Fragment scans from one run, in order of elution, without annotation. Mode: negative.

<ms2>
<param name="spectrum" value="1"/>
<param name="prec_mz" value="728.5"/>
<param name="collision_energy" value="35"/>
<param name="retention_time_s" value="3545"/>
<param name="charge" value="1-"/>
<mz>267.1 281.2 659.2 660.2 478.3 710.0 268.3 282.3 668.1 661.1 464.4 591.9 667.0 479.3 565.2 682.8 253.2 233.9</mz>
<h>100.00 44.04 43.38 17.59 16.42 15.76 11.19 9.08 7.65 6.03 6.03 4.32 2.88 2.84 2.69 2.58 2.46 2.39</h>
</ms2>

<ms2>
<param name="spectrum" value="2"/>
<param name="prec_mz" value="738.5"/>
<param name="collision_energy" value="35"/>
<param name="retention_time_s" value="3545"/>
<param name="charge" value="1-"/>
<mz>279.1 476.2 280.3 477.2 694.2 668.9 693.1 627.4 690.9 719.2 659.2 707.4 502.2 721.2</mz>
<h>100.00 16.75 16.64 7.18 4.78 4.75 4.21 3.96 3.26 2.64 2.38 2.34 2.14 2.11</h>
</ms2>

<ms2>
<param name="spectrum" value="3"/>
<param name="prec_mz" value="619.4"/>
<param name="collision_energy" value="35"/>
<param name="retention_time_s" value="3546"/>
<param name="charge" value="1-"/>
<mz>550.8 551.5 573.2 574.2 600.6 599.2 463.0 560.8 558.7 591.2 446.2 549.2 385.4 571.9 549.9 602.1 225.7 603.2</mz>
<h>100.00 55.96 48.10 42.82 38.28 30.30 22.55 18.85 18.42 17.58 16.47 16.47 15.94 14.15 14.14 14.05 13.77 13.64</h>
</ms2>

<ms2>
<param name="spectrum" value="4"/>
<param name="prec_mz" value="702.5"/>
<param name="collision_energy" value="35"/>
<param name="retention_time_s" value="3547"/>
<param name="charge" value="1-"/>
<mz>267.2 255.3 452.2 268.2 599.4 655.0 256.3 464.1 453.4</mz>
<h>100.00 31.37 18.10 16.26 5.20 4.89 3.97 3.44 2.43</h>
</ms2>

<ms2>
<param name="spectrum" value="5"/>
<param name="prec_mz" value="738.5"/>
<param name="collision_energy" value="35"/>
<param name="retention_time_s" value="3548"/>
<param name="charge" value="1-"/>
<mz>279.3 476.2 280.3 707.4 477.3 692.0 718.8 693.0 678.3 668.6 669.2 658.3 670.2 689.7</mz>
<h>100.00 16.24 10.94 5.37 4.74 3.29 2.82 2.77 2.68 2.63 2.53 2.51 2.13 2.07</h>
</ms2>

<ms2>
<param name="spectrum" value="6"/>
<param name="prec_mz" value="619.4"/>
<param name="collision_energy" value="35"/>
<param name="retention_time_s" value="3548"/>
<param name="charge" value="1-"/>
<mz>552.2 572.9 573.8 571.9 551.2 550.5 462.9 445.1 553.0 512.1 561.2 575.1 559.9 549.2 276.5 286.5 581.4 599.1</mz>
<h>100.00 68.36 58.40 42.09 41.24 40.21 30.62 29.76 28.93 27.69 24.96 23.94 23.14 22.67 22.42 21.73 20.48 19.32</h>
</ms2>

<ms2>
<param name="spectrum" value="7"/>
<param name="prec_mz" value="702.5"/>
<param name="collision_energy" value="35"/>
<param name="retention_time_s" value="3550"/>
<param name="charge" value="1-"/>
<mz>267.2 255.2 268.2 452.1 453.2 599.4 655.1 642.9 256.2 645.1 656.0 464.3 460.9 683.3 434.1</mz>
<h>100.00 28.52 17.53 15.21 4.20 3.60 3.45 3.32 2.50 2.32 2.32 2.30 2.15 2.03 2.03</h>
</ms2>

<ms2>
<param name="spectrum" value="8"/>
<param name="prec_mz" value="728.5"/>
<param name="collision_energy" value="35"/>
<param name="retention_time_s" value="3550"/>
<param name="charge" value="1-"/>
<mz>267.2 659.2 281.3 660.2 268.3 710.0 478.2 680.9 709.2 661.3 668.5 282.2 667.6 479.3 464.2 681.8 682.6 712.3</mz>
<h>100.00 51.86 50.73 19.58 18.23 17.60 17.50 10.60 7.28 6.56 5.88 5.65 5.06 4.86 4.12 3.34 3.00 2.51</h>
</ms2>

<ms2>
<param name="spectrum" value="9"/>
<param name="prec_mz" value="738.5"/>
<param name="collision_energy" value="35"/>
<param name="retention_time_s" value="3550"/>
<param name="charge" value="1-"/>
<mz>279.1 476.2 280.1 707.4 691.5 678.4 669.1 692.8 652.2 690.5 670.2 676.2 721.2 306.0 458.2 477.3</mz>
<h>100.00 19.01 18.35 8.14 3.69 3.68 3.49 3.25 3.25 3.00 2.72 2.61 2.15 2.15 2.12 2.11</h>
</ms2>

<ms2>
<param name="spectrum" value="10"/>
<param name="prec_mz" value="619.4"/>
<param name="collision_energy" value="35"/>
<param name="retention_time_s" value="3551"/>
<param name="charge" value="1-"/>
<mz>573.5 551.6 483.7 463.2 482.6 599.0 574.2 353.1 601.2 519.3 550.9 602.3 346.0 355.1 427.1 538.8 286.2 445.3</mz>
<h>100.00 73.58 48.46 43.77 40.82 40.16 37.06 36.77 35.94 33.23 30.35 24.01 23.74 19.87 16.05 16.00 14.72 14.61</h>
</ms2>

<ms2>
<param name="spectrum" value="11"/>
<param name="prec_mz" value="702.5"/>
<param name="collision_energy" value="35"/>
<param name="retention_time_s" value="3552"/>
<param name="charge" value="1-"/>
<mz>267.1 255.2 268.2 452.1 599.3 656.2 256.2 453.2 460.8</mz>
<h>100.00 32.28 15.86 14.58 6.29 5.26 3.41 3.02 2.67</h>
</ms2>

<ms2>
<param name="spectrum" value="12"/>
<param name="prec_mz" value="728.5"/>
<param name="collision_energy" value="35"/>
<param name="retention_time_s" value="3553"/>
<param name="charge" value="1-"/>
<mz>267.2 281.1 659.2 660.3 710.1 478.3 268.2 282.2 681.4 479.2 682.1 667.3 668.1 680.2 661.3 460.2 295.1 464.1</mz>
<h>100.00 42.07 39.31 19.31 16.28 14.60 11.06 6.31 5.74 5.26 4.92 4.82 4.32 4.23 3.94 3.65 2.87 2.59</h>
</ms2>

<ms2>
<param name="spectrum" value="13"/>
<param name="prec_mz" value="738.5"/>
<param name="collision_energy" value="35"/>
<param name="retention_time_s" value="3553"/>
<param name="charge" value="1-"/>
<mz>279.2 280.3 476.1 707.1 691.9 678.2 669.2 705.4 690.9 719.1 718.2 458.2 305.5 670.4</mz>
<h>100.00 14.33 14.09 4.06 3.57 3.30 2.94 2.82 2.66 2.63 2.20 2.15 2.09 2.02</h>
</ms2>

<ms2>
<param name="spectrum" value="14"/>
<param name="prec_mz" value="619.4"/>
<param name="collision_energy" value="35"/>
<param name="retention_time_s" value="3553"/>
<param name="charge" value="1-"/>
<mz>551.7 573.7 550.9 483.7 552.6 601.0 465.2 445.3 599.1 482.1 574.5 561.3 548.9 529.6 255.4 593.1 534.8 572.0</mz>
<h>100.00 63.96 45.00 36.45 32.37 25.81 23.57 21.30 21.00 19.32 18.96 16.74 16.21 14.89 11.88 11.73 11.49 11.42</h>
</ms2>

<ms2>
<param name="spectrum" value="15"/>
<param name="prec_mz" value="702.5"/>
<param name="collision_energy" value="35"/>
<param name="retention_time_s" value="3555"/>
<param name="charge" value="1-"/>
<mz>267.2 255.3 452.2 268.3 655.1 464.2 599.4 256.3 656.4 657.2 453.3 654.3 434.3 642.7</mz>
<h>100.00 33.59 15.56 11.82 6.93 3.76 3.44 3.29 2.96 2.50 2.39 2.27 2.06 2.05</h>
</ms2>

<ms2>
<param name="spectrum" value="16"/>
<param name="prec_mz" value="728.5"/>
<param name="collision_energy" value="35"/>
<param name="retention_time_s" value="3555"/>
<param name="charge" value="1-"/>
<mz>267.2 281.3 659.2 478.2 660.3 268.2 710.1 668.2 282.3 667.2 680.7 682.5 681.6 479.2 661.2 456.1 710.9 253.1</mz>
<h>100.00 51.07 34.01 24.82 22.84 16.24 16.05 8.45 6.03 5.38 4.95 4.95 4.72 4.45 4.26 4.19 3.95 3.80</h>
</ms2>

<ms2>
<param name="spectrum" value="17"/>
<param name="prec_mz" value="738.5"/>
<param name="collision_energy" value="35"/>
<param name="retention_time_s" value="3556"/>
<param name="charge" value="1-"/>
<mz>279.1 476.1 280.1 693.0 678.3 707.3 670.0 694.0 627.1 677.0 690.5 691.3</mz>
<h>100.00 10.36 10.30 5.55 3.52 3.44 3.13 2.91 2.84 2.82 2.66 2.33</h>
</ms2>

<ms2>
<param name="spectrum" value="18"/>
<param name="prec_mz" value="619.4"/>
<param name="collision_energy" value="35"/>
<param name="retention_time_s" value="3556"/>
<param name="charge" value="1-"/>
<mz>573.0 551.2 574.0 599.2 572.0 445.0 550.3 552.1 600.3 553.1 483.8 491.0 497.9 501.0 355.0 463.0 435.3 479.3</mz>
<h>100.00 66.94 59.33 46.26 45.51 36.94 36.08 36.01 21.63 20.80 20.52 19.64 17.63 17.19 15.56 15.06 15.03 14.09</h>
</ms2>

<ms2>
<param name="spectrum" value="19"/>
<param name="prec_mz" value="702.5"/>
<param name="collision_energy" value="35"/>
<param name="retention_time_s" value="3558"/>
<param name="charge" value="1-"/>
<mz>267.2 255.2 268.2 452.2 256.2 453.3 599.4 655.2 642.8 657.1</mz>
<h>100.00 26.64 14.86 13.33 5.30 3.74 3.52 3.18 2.65 2.62</h>
</ms2>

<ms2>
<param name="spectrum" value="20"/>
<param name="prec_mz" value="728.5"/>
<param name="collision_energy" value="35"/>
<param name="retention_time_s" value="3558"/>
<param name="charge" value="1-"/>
<mz>267.3 281.1 659.2 709.9 660.3 478.1 268.2 668.1 593.0 661.3 282.3 479.1 667.1 592.1 590.7 681.0 464.2 682.8</mz>
<h>100.00 45.09 36.91 20.35 19.36 18.92 16.61 10.33 7.81 6.10 5.97 3.66 3.12 3.10 2.96 2.84 2.70 2.51</h>
</ms2>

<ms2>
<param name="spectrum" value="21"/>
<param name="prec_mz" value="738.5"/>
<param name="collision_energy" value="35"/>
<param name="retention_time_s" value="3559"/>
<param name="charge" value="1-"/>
<mz>279.2 476.2 280.2 719.4 676.0 691.9 720.5 693.0 707.4 669.4 690.3 714.9 677.4 670.5</mz>
<h>100.00 20.09 12.02 4.48 4.17 3.62 3.56 3.23 2.97 2.74 2.58 2.36 2.20 2.00</h>
</ms2>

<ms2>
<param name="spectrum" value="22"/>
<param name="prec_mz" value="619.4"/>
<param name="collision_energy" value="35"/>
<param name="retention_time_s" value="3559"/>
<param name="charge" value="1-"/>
<mz>551.1 573.3 601.2 462.9 574.1 599.3 551.8 602.4 575.2 483.9 571.5 445.2 552.6 201.8 502.2 451.2 422.9 576.7</mz>
<h>100.00 82.91 54.10 51.42 49.90 30.71 27.61 26.95 25.15 24.63 22.51 21.84 17.53 16.75 16.05 15.94 15.73 15.52</h>
</ms2>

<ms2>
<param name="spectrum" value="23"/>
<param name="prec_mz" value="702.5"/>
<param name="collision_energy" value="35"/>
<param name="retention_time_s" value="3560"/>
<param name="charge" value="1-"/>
<mz>267.1 255.2 268.1 452.2 655.2 599.4 256.2 642.9 460.9 656.2</mz>
<h>100.00 29.71 18.87 18.15 4.50 3.98 3.76 2.92 2.67 2.23</h>
</ms2>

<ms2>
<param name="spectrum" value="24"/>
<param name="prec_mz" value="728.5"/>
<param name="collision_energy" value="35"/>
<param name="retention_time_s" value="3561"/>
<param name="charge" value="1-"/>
<mz>267.1 281.2 659.2 660.3 268.2 478.2 710.1 593.0 667.2 668.1 282.3 661.3 464.3 681.1 709.4 648.9 681.9 295.2</mz>
<h>100.00 37.13 36.77 15.82 14.61 12.39 12.18 11.69 9.23 7.02 6.49 4.72 4.04 3.53 3.34 3.23 2.79 2.70</h>
</ms2>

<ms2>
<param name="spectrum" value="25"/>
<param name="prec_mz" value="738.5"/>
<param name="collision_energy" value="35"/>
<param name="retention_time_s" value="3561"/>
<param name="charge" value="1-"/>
<mz>279.3 280.3 476.3 477.1 668.9 693.1 691.9 669.7 458.4 707.5 721.3 718.0 701.4</mz>
<h>100.00 19.87 16.14 4.77 3.83 3.26 2.68 2.62 2.52 2.24 2.11 2.09 2.02</h>
</ms2>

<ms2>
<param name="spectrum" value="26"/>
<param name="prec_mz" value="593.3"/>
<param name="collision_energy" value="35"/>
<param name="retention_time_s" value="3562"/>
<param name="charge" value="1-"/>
<mz>315.1 524.8 241.1 277.2 222.9 304.0 451.0 533.8 305.2 333.0 207.1 355.2 532.3 526.0 545.2 451.9 450.1 452.9</mz>
<h>100.00 72.51 71.04 49.56 45.31 45.19 44.07 34.45 25.54 24.30 23.82 22.17 21.86 20.76 16.55 15.22 14.25 13.23</h>
</ms2>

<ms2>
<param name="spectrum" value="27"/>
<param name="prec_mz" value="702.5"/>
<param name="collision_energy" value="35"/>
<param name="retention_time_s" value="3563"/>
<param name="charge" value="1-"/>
<mz>267.2 255.3 268.2 452.3 599.3 642.9 655.0 453.3 256.2</mz>
<h>100.00 29.66 15.69 11.08 4.22 3.49 3.45 3.16 2.52</h>
</ms2>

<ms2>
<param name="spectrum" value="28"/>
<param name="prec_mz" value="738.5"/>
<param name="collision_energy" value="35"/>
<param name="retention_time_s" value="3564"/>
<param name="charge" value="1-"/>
<mz>279.2 280.3 476.3 693.0 669.8 690.9 718.6 600.3 671.0</mz>
<h>100.00 24.62 13.45 3.87 3.01 2.29 2.27 2.10 2.10</h>
</ms2>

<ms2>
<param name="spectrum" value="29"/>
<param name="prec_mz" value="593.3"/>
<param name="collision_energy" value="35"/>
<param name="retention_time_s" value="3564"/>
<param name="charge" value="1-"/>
<mz>315.0 240.9 524.7 304.1 450.8 533.9 223.0 449.8 207.0 277.2 305.1 535.0 549.1 208.1 532.9 355.1 413.2 332.9</mz>
<h>100.00 52.88 46.31 38.43 36.67 32.96 21.63 19.08 18.02 17.74 16.04 14.04 12.68 11.99 11.99 11.02 10.51 10.11</h>
</ms2>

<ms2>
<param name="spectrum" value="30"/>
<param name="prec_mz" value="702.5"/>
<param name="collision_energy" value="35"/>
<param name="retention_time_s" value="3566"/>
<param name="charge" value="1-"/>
<mz>267.2 255.3 452.2 268.3 655.2 256.2 599.3 654.4 464.2 656.7</mz>
<h>100.00 33.11 16.35 12.81 5.92 5.20 3.86 3.45 2.50 2.32</h>
</ms2>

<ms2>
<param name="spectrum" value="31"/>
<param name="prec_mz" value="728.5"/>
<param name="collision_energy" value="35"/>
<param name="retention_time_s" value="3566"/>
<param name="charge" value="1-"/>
<mz>267.1 281.2 659.2 478.3 268.2 660.2 710.3 668.1 709.6 593.0 681.0 667.1 660.9 464.2 682.2 669.1 479.2 282.2</mz>
<h>100.00 60.16 44.43 17.65 15.78 12.85 8.91 8.60 8.51 6.43 5.78 5.67 3.78 3.48 2.85 2.81 2.69 2.35</h>
</ms2>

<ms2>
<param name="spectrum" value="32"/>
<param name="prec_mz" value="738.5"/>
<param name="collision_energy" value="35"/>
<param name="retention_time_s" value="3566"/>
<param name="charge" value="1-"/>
<mz>279.2 476.1 280.3 690.6 477.3 458.2 692.2 668.9 600.7 720.6 669.9 675.6 677.3</mz>
<h>100.00 19.04 17.07 4.28 4.19 3.20 3.16 2.75 2.73 2.51 2.43 2.30 2.13</h>
</ms2>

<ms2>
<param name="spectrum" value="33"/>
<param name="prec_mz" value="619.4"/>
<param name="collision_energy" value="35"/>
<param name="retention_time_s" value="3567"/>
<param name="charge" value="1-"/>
<mz>574.1 551.0 483.4 552.2 573.1 530.1 445.9 572.5 535.0 600.9 445.3 585.1 348.6 601.9 522.8 590.1 477.2 386.9</mz>
<h>100.00 65.72 63.48 45.09 38.40 28.08 27.78 24.12 20.76 19.42 16.43 15.34 15.00 13.66 13.60 12.27 12.23 11.94</h>
</ms2>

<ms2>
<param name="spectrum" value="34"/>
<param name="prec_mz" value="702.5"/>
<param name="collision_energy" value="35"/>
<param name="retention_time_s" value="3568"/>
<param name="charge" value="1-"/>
<mz>267.1 255.1 268.2 452.3 256.2 599.4 655.1</mz>
<h>100.00 26.73 15.34 13.53 3.89 3.34 2.35</h>
</ms2>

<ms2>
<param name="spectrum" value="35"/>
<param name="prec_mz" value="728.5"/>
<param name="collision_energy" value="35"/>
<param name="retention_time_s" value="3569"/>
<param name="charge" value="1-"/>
<mz>267.2 281.2 659.3 660.3 268.3 478.3 710.0 282.2 668.1 681.2 658.6 592.7 661.2 667.1 479.3 295.3 591.9 591.1</mz>
<h>100.00 48.27 44.68 19.41 16.30 14.69 11.76 10.78 8.05 7.17 6.34 6.24 5.86 4.81 3.34 2.75 2.67 2.21</h>
</ms2>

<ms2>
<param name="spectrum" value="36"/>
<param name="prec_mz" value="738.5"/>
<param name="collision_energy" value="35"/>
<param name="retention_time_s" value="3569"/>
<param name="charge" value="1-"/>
<mz>279.2 280.3 476.3 676.3 693.1 691.0 691.9 705.4 670.1 669.0 718.5 658.8 477.2 655.3 673.2 600.6</mz>
<h>100.00 17.37 16.86 4.86 3.69 3.40 3.39 3.35 3.26 3.15 3.12 3.01 2.61 2.46 2.44 2.41</h>
</ms2>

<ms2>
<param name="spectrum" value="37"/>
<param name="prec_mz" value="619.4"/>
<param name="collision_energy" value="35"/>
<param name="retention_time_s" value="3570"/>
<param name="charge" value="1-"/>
<mz>551.3 572.7 573.9 552.2 600.8 550.5 465.0 483.7 575.1 571.6 481.4 483.0 463.7 602.8 437.3 327.0 445.3 559.2</mz>
<h>100.00 64.99 58.01 47.22 44.92 40.75 31.91 27.64 27.17 25.51 24.45 22.78 21.12 20.20 19.52 19.37 17.57 17.41</h>
</ms2>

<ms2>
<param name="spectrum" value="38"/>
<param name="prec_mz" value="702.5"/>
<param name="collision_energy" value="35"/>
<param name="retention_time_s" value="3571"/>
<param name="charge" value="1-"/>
<mz>267.1 255.2 268.3 452.2 599.4 256.3 655.3 453.3 464.3 656.4</mz>
<h>100.00 29.25 17.55 12.13 5.39 4.94 3.49 3.04 3.02 2.24</h>
</ms2>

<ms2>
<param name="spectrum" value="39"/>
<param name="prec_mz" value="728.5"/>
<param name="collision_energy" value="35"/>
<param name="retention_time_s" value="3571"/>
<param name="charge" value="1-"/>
<mz>267.2 281.2 659.2 478.2 268.3 710.0 660.3 282.3 667.1 668.3 681.7 295.2 711.0 680.8 661.4 479.4 666.1 683.1</mz>
<h>100.00 47.90 37.84 23.54 17.25 17.24 13.12 8.69 8.18 5.09 4.41 3.88 3.28 3.02 2.88 2.52 2.47 2.17</h>
</ms2>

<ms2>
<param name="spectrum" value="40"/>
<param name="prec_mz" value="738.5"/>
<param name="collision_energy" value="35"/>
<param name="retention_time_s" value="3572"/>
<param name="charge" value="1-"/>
<mz>279.2 280.2 476.2 477.2 679.0 693.2 690.3 458.2 691.2</mz>
<h>100.00 16.89 16.71 3.59 3.30 2.49 2.45 2.21 2.08</h>
</ms2>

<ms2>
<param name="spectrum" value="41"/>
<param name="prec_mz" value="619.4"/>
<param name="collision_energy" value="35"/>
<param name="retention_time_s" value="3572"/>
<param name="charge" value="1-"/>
<mz>573.9 572.9 552.0 551.0 576.6 574.8 482.7 599.8 483.7 550.0 438.2 602.1 602.8 571.8 581.8 583.2 598.9 503.0</mz>
<h>100.00 97.71 81.45 72.27 62.35 52.15 47.09 36.38 31.45 30.83 29.32 28.96 26.83 25.90 25.59 24.93 23.60 23.33</h>
</ms2>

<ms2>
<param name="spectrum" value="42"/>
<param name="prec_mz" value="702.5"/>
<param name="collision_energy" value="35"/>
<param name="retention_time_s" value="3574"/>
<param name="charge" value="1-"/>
<mz>267.2 255.2 452.3 268.2 256.2 655.1 657.2 453.2 464.3 599.4 656.1</mz>
<h>100.00 26.00 16.44 15.38 5.08 3.58 3.00 2.89 2.88 2.36 2.21</h>
</ms2>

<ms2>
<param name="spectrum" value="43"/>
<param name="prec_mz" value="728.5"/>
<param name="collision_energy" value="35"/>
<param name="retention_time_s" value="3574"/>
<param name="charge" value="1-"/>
<mz>267.1 281.2 659.2 478.2 268.3 660.3 709.6 710.3 668.1 282.4 661.2 591.9 667.2 479.3 711.1 593.0 680.3 295.1</mz>
<h>100.00 66.26 40.70 22.68 17.00 14.18 10.83 9.30 9.25 7.15 5.15 4.11 3.07 2.97 2.84 2.81 2.78 2.56</h>
</ms2>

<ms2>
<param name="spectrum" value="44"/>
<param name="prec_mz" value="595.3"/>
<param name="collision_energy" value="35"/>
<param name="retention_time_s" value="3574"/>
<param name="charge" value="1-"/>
<mz>315.1 240.9 279.2 223.0 526.6 333.1 355.2 577.1 527.9 207.1 316.1 548.9 536.0 451.8 575.3 305.0 549.9 241.9</mz>
<h>100.00 80.22 39.79 32.08 16.46 15.45 14.07 13.11 12.25 9.98 9.39 8.85 8.58 8.55 7.82 6.88 6.18 5.89</h>
</ms2>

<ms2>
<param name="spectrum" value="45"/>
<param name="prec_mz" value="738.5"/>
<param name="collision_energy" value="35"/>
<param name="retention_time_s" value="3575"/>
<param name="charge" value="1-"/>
<mz>279.2 280.3 476.2 669.0 659.0 692.2 691.5 690.7 504.0 693.0 718.2 678.0 477.2 705.8</mz>
<h>100.00 18.82 13.85 3.37 2.98 2.90 2.69 2.68 2.49 2.41 2.39 2.34 2.32 2.00</h>
</ms2>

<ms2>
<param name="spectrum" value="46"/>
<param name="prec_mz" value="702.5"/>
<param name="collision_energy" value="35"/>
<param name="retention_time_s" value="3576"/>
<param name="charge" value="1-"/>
<mz>267.1 255.2 452.2 268.3 256.3 599.4 453.2 657.0 655.9 461.1</mz>
<h>100.00 26.76 15.38 10.28 5.46 4.20 3.41 2.89 2.15 2.12</h>
</ms2>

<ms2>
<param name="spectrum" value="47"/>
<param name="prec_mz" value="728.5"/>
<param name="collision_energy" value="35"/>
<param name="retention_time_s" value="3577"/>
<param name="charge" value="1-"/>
<mz>267.2 281.2 659.2 710.0 478.2 268.3 660.2 282.2 680.9 464.2 479.3 668.2 667.3 592.0 591.0 711.2 681.8 295.2</mz>
<h>100.00 46.85 38.35 21.66 14.66 12.37 7.21 6.28 4.80 4.23 4.07 4.00 3.84 3.16 3.07 2.54 2.43 2.27</h>
</ms2>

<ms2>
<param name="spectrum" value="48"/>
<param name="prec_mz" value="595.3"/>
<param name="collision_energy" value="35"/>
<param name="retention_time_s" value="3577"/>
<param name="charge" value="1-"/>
<mz>315.1 241.0 223.0 279.3 333.2 526.8 356.3 525.7 575.2 548.9 451.9 549.9 305.0 534.3 530.9 355.1 316.2 304.1</mz>
<h>100.00 58.74 29.42 17.48 13.27 12.52 8.26 7.50 6.47 6.31 5.66 5.64 5.56 5.21 5.17 5.11 4.90 3.98</h>
</ms2>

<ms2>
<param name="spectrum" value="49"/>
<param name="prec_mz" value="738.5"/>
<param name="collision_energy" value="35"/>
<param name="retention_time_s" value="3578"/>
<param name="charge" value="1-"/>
<mz>279.2 280.1 476.1 693.4 691.6 668.9 720.3 690.8 695.1</mz>
<h>100.00 13.98 10.61 3.27 2.83 2.69 2.23 2.17 2.00</h>
</ms2>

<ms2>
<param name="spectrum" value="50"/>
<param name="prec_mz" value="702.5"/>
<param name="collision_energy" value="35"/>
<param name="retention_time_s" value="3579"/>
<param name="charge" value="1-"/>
<mz>267.1 255.2 268.2 452.2 655.0 256.4 599.2 642.7 464.1 657.1</mz>
<h>100.00 27.22 15.22 14.84 5.07 3.49 3.24 3.03 2.87 2.44</h>
</ms2>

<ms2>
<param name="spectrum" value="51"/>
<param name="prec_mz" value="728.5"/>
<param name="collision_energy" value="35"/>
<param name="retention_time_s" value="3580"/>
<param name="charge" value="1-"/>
<mz>267.2 281.2 659.2 660.2 709.9 268.3 478.2 282.2 668.1 680.5 667.2 591.9 547.3 464.2 479.2 661.3</mz>
<h>100.00 48.93 36.35 19.30 13.70 11.79 11.44 10.00 6.05 5.08 4.64 3.82 3.59 3.26 2.78 2.76</h>
</ms2>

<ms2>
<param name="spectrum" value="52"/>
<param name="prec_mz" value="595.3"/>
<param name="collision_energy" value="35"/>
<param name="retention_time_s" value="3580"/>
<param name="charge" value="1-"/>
<mz>315.0 241.0 279.2 223.0 526.8 550.0 280.1 333.0 525.8 535.9 528.7 527.9 452.7 207.0 547.1 575.2 304.0 451.9</mz>
<h>100.00 66.26 27.95 21.20 15.66 9.59 8.62 7.90 6.84 6.81 6.60 6.26 5.56 5.35 5.34 4.91 3.90 3.80</h>
</ms2>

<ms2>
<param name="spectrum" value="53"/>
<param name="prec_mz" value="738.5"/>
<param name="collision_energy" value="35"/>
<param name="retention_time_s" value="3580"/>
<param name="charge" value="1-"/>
<mz>279.2 280.2 476.2 477.3 668.9 690.3 458.2 715.8 627.1 692.4 719.6 693.2 669.7 714.6</mz>
<h>100.00 14.94 11.09 3.52 3.28 3.07 2.83 2.49 2.28 2.24 2.20 2.15 2.14 2.13</h>
</ms2>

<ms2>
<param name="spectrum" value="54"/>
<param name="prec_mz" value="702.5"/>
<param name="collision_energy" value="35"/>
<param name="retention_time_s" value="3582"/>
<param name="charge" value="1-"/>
<mz>267.2 255.2 452.2 268.3 657.0 256.2 599.3 453.3 644.8 682.9</mz>
<h>100.00 26.17 17.75 13.73 3.82 3.28 3.04 2.72 2.07 2.05</h>
</ms2>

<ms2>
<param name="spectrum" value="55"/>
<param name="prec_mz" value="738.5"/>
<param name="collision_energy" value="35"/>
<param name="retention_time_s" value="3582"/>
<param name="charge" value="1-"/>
<mz>279.2 280.3 476.3 693.0 668.9 717.9 691.2 692.1 477.2 602.7 720.5 719.3</mz>
<h>100.00 17.85 17.53 5.87 4.27 3.20 3.16 2.44 2.23 2.19 2.11 2.10</h>
</ms2>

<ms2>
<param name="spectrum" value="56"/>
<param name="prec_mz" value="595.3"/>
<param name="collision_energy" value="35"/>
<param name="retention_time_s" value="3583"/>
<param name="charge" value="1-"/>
<mz>315.1 240.9 223.0 279.3 526.8 452.1 549.3 333.1 453.0 525.6 316.1 355.0 277.3 531.0 534.8 577.4 415.1 522.9</mz>
<h>100.00 79.74 49.54 22.80 18.35 13.10 12.93 11.58 11.13 9.86 9.74 7.29 7.04 6.94 6.41 6.05 6.01 5.99</h>
</ms2>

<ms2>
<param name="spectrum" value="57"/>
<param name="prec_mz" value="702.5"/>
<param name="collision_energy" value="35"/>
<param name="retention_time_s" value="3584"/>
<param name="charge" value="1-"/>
<mz>267.1 255.2 452.1 268.2 256.3 599.3 642.8 655.8</mz>
<h>100.00 23.93 14.23 12.90 4.37 2.85 2.57 2.06</h>
</ms2>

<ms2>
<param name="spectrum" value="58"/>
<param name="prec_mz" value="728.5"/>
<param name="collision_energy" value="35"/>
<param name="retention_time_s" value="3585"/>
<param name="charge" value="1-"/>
<mz>267.1 281.2 659.1 478.3 660.3 710.1 268.3 282.2 668.2 681.6 667.3 479.3 460.3 680.9 708.9 590.8 661.5 682.8</mz>
<h>100.00 51.90 42.43 17.96 17.77 16.35 12.12 9.91 8.06 6.63 5.59 4.39 3.05 2.99 2.85 2.76 2.71 2.33</h>
</ms2>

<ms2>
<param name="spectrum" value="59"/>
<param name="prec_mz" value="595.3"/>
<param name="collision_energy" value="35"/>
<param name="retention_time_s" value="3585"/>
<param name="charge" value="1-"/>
<mz>315.0 241.0 222.9 279.2 525.9 526.9 536.1 549.6 333.1 277.4 316.1 535.0 207.1 518.2 575.6 451.6 355.2 415.2</mz>
<h>100.00 65.19 21.72 17.92 10.39 10.29 9.94 9.58 7.08 6.93 6.88 6.88 5.97 5.86 5.84 5.59 5.10 5.06</h>
</ms2>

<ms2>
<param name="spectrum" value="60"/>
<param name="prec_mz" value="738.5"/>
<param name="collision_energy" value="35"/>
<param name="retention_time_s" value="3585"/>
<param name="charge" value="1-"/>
<mz>279.2 476.2 280.3 691.2 693.0 477.2 721.1 668.6</mz>
<h>100.00 16.70 13.82 4.24 3.60 3.16 2.58 2.45</h>
</ms2>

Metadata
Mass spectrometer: Thermo Scientific LTQ FT
